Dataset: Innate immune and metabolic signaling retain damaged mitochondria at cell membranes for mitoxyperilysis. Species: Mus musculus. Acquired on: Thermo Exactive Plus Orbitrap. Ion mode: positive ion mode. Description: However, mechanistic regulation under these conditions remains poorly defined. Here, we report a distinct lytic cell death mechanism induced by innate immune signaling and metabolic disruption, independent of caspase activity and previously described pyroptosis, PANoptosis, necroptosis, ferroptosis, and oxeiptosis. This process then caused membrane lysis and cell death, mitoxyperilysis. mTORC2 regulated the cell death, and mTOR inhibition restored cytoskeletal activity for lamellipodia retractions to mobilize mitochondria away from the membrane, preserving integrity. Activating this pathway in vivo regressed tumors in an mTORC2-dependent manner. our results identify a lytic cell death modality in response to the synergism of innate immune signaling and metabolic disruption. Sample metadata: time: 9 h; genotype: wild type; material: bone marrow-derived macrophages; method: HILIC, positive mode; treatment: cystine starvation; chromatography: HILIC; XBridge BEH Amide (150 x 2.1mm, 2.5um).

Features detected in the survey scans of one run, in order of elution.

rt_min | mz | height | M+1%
4.61 | 412.326 | 5.4e5 | -
4.61 | 85.065 | 3.8e5 | -
4.61 | 165.127 | 3.7e5 | -
4.61 | 505.327 | 3.2e5 | -
4.61 | 460.697 | 3.2e5 | -
4.61 | 119.081 | 3.0e5 | -
4.61 | 410.015 | 2.6e5 | -
4.65 | 139.074 | 3.2e6 | -
4.65 | 362.986 | 3.1e6 | 37
4.65 | 363.236 | 2.5e6 | -
4.65 | 578.038 | 2.3e6 | 105
4.65 | 724.963 | 2.3e6 | 79
4.65 | 112.050 | 1.9e6 | -
4.65 | 474.268 | 1.9e6 | -
4.65 | 98.047 | 1.8e6 | -
4.65 | 68.050 | 1.4e6 | -
4.65 | 124.076 | 1.3e6 | -
4.65 | 165.077 | 1.0e6 | -
4.65 | 124.050 | 9.9e5 | -
4.65 | 247.153 | 8.2e5 | -
4.65 | 290.590 | 7.2e5 | -
4.65 | 83.049 | 6.9e5 | -
4.65 | 531.660 | 5.3e5 | 74
4.65 | 398.996 | 4.9e5 | -
4.65 | 290.791 | 4.8e5 | -
4.65 | 434.533 | 4.7e5 | -
4.65 | 95.024 | 4.4e5 | -
4.65 | 83.024 | 4.1e5 | -
4.65 | 796.984 | 3.2e5 | -
4.65 | 61.048 | 2.5e5 | -
4.69 | 389.253 | 2.9e6 | 65
4.69 | 107.060 | 2.3e6 | -
4.69 | 583.375 | 1.9e6 | 67
4.69 | 330.226 | 1.4e6 | -
4.69 | 177.111 | 7.6e5 | -
4.69 | 292.191 | 6.2e5 | -
4.69 | 437.267 | 5.9e5 | -
4.69 | 292.442 | 5.3e5 | -
4.69 | 655.396 | 3.6e5 | -
4.69 | 190.108 | 3.4e5 | -
